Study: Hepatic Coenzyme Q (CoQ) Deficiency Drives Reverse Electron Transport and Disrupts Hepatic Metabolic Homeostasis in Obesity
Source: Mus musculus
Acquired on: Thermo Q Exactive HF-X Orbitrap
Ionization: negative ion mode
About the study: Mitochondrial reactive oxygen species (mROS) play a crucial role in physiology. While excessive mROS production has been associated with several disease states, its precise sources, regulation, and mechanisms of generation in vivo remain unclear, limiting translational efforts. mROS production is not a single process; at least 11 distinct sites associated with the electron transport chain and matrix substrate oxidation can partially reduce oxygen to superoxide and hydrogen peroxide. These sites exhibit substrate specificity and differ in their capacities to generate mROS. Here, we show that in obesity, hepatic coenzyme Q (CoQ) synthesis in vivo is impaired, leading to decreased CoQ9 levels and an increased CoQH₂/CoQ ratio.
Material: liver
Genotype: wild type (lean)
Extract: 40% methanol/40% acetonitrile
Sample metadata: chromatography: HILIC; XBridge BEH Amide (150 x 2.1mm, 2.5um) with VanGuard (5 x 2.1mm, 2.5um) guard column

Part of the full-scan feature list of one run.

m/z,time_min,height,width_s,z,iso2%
514.284,1.87,1.4e6,6,1,4
398.101,1.87,1.9e5,7,1,26
512.269,1.87,1.9e5,5,1,-
223.799,1.89,7.1e5,7,-,-
221.801,1.89,5.7e5,7,-,-
225.796,1.89,3.3e5,7,-,-
267.748,1.89,2.0e5,10,-,-
134.047,1.89,2.0e5,6,-,-
101.061,1.91,2.0e5,58,-,-
137.036,1.93,4.7e5,5,-,-
619.290,1.93,2.2e5,6,-,-
115.077,1.93,2.0e5,9,1,-
156.912,1.95,6.0e5,23,1,39
112.923,1.95,3.5e5,22,-,-
171.103,1.95,3.1e5,8,1,-
599.320,1.97,2.6e5,5,1,-
241.083,1.97,2.5e5,5,-,-
269.890,1.97,2.0e5,34,-,-
103.957,1.97,1.9e5,34,-,-
125.036,1.97,1.8e5,5,-,-
178.815,1.99,5.2e6,11,-,-
176.818,1.99,3.1e6,11,-,-
180.813,1.99,2.7e6,8,-,-
222.765,1.99,1.8e6,5,-,-
224.763,1.99,1.4e6,5,-,-
202.860,1.99,7.9e5,6,1,28
220.767,1.99,7.8e5,5,-,-
80.917,1.99,7.2e5,5,-,-
78.919,1.99,6.0e5,5,-,-
200.862,1.99,5.1e5,6,-,-
182.811,1.99,4.1e5,8,-,-
226.761,1.99,2.9e5,5,-,-
169.850,1.99,2.7e5,5,-,-
167.852,1.99,2.0e5,5,-,-
111.020,2.04,6.1e5,6,-,-
172.098,2.04,2.6e5,8,-,-
94.981,2.11,8.6e5,35,-,-
172.958,2.11,5.7e5,30,-,-
116.929,2.11,4.3e5,30,-,-
247.843,2.11,3.5e5,29,-,-
222.027,2.11,2.3e5,8,1,10
99.007,2.11,1.8e5,39,-,-
271.888,2.11,1.8e5,24,-,-
232.764,2.18,4.0e5,11,-,-
234.762,2.18,2.4e5,13,-,-
197.032,2.25,2.2e6,7,1,-
294.930,2.25,3.7e5,7,-,-
296.928,2.25,2.4e5,7,-,-
295.031,2.27,2.5e5,7,1,-
412.117,2.29,5.4e6,7,1,31
117.056,2.29,8.0e5,7,1,-
604.144,2.29,3.3e5,5,1,28
172.098,2.29,2.8e5,7,1,-
102.020,2.32,1.8e5,11,-,-
173.009,2.34,8.1e5,34,1,1
129.020,2.34,6.4e5,12,1,-
190.036,2.34,4.8e5,11,1,-
254.016,2.34,3.7e5,11,1,-
245.845,2.34,3.4e5,30,-,-
299.006,2.34,3.3e5,42,-,-
111.009,2.34,3.0e5,27,1,-
112.988,2.34,2.8e5,11,1,-
233.030,2.34,1.8e5,11,1,-
223.020,2.34,1.8e5,45,-,-
232.764,2.36,6.3e5,10,-,-
234.762,2.36,3.9e5,8,-,-
230.766,2.36,3.6e5,10,-,-
116.973,2.48,2.6e5,29,-,-
71.014,2.50,2.2e6,8,1,-
167.837,2.52,8.7e5,5,-,-
134.047,2.52,2.6e5,11,1,-
142.999,2.59,2.6e6,26,1,1
208.986,2.59,1.4e6,24,1,32
123.902,2.59,1.3e6,33,-,-
226.013,2.59,9.9e5,18,1,32
171.832,2.59,8.3e5,11,-,-
302.066,2.59,5.7e5,7,1,29
155.874,2.59,2.5e5,16,-,-
326.111,2.59,2.1e5,5,-,-
127.898,2.59,1.9e5,31,-,-
169.834,2.61,2.3e6,11,-,-
167.837,2.61,1.8e6,8,-,-
125.900,2.61,5.0e5,33,-,-
125.899,2.61,2.8e5,33,-,-
173.829,2.61,2.2e5,11,-,-
226.997,2.64,4.7e6,23,1,34
134.895,2.64,1.4e6,11,-,-
243.062,2.64,7.1e5,7,1,-
136.892,2.64,4.5e5,19,-,-
96.970,2.64,2.2e5,20,-,-
279.039,2.66,2.0e6,7,1,31
99.009,2.66,2.3e5,34,-,-
162.843,2.68,1.1e6,12,-,-
164.840,2.68,8.3e5,7,-,-
166.837,2.68,2.0e5,12,-,-
135.031,2.71,4.6e5,6,-,-
208.935,2.71,3.0e5,8,-,-
92.928,2.73,3.5e6,11,-,-
94.925,2.73,2.3e6,11,-,-
146.867,2.73,1.9e6,8,-,-
144.870,2.73,1.8e6,8,-,-
148.864,2.73,5.7e5,8,-,-
96.922,2.73,3.8e5,9,-,-
168.914,2.73,2.3e5,16,-,-
130.890,2.75,1.3e6,8,1,37
128.892,2.75,1.1e6,9,1,-
223.799,2.75,6.0e5,45,-,-
192.959,2.75,4.9e5,19,-,-
221.801,2.75,4.7e5,45,1,-
262.784,2.75,4.2e5,9,-,-
225.796,2.75,3.1e5,45,-,-
204.826,2.75,3.0e5,9,-,-
264.781,2.75,2.6e5,9,-,-
260.787,2.75,2.3e5,9,-,-
202.829,2.75,1.9e5,9,-,-
152.884,2.75,1.8e5,12,-,-
134.866,2.77,1.2e7,45,-,-
132.868,2.77,1.1e7,45,-,-
136.863,2.77,4.6e6,43,-,-
163.841,2.77,1.2e6,14,-,-
165.838,2.77,1.2e6,14,-,-
164.840,2.77,9.8e5,5,-,-
138.860,2.77,5.4e5,43,-,-
166.835,2.77,3.5e5,11,-,-
213.017,2.77,3.0e5,7,1,28
177.041,2.77,3.0e5,7,1,-
268.801,2.77,2.4e5,14,-,-
144.067,2.77,1.8e5,7,-,-
103.040,2.84,3.0e5,8,1,-
155.874,2.84,2.5e5,35,-,-
139.985,2.84,2.0e5,7,-,-
398.102,2.91,1.6e6,7,1,31
124.992,2.91,3.1e5,7,-,-
157.037,2.93,2.6e6,5,1,-
97.004,2.93,2.7e5,7,-,-
114.031,2.93,2.2e5,5,-,-
158.911,3.15,1.7e5,29,-,-
234.762,3.20,9.1e5,28,-,-
156.912,3.20,4.7e5,33,-,-
174.993,3.20,4.0e5,94,-,-
236.759,3.20,2.6e5,30,-,-
232.764,3.22,1.3e6,30,-,-
230.766,3.22,7.2e5,31,-,-
112.923,3.22,2.6e5,35,-,-
247.843,3.24,4.1e5,31,-,-
245.845,3.24,3.8e5,33,-,-
267.074,3.31,4.6e5,7,1,-
299.006,3.31,3.3e5,84,-,-
254.982,3.33,4.3e5,7,1,4
186.923,3.44,1.2e6,11,1,64
277.854,3.47,2.6e5,11,1,35
275.856,3.47,2.3e5,12,1,-
240.978,3.47,1.7e5,8,-,-
89.025,3.49,3.3e7,9,1,1
201.038,3.49,2.1e6,9,1,1
171.028,3.49,1.4e6,12,1,1
90.028,3.49,1.2e6,9,1,-
247.014,3.49,4.7e5,11,1,-
187.042,3.49,1.9e5,8,1,-
151.026,3.51,3.8e6,7,1,-
103.040,3.51,5.4e5,9,1,2
177.957,3.51,1.7e5,9,-,-
248.925,3.53,3.9e5,7,1,63
189.041,3.65,3.3e5,8,1,-
223.083,3.65,2.6e5,8,1,-
163.061,3.65,2.4e5,8,1,-
223.020,3.67,2.0e5,87,-,-
203.083,3.71,3.8e5,8,1,-
218.104,3.80,2.9e5,7,1,-
245.845,3.83,3.8e5,40,-,-
119.035,3.83,3.0e5,16,-,-
164.072,3.85,1.6e6,8,1,-
232.764,3.85,1.3e6,36,-,-
234.762,3.85,7.9e5,36,-,-
230.766,3.85,6.8e5,37,-,-
156.912,3.85,5.2e5,38,1,32
247.843,3.85,4.1e5,38,-,-
236.759,3.85,2.4e5,36,-,-
271.888,3.85,1.8e5,40,-,-
243.062,3.94,1.9e5,9,1,-
130.088,4.02,4.4e6,9,1,-
212.091,4.02,4.1e5,10,1,-
112.923,4.02,2.8e5,40,-,-
180.957,4.02,2.5e5,42,1,40
269.890,4.02,1.9e5,40,-,-
152.996,4.02,1.8e5,7,-,-
116.035,4.13,3.0e5,6,1,-
75.009,4.15,2.2e5,7,-,-
119.035,4.19,5.5e5,7,1,-
182.032,4.24,2.6e6,6,1,-
139.026,4.24,2.9e5,6,-,-
279.931,4.24,2.2e5,6,-,-
181.029,4.26,1.8e5,6,-,-
128.035,4.29,2.5e6,7,1,-
99.007,4.29,4.2e5,14,1,-
181.010,4.29,2.4e5,13,1,-
204.971,4.29,2.1e5,10,1,-
146.046,4.31,1.5e6,8,1,-
151.061,4.31,3.7e5,9,1,-
194.906,4.31,2.4e5,54,-,-
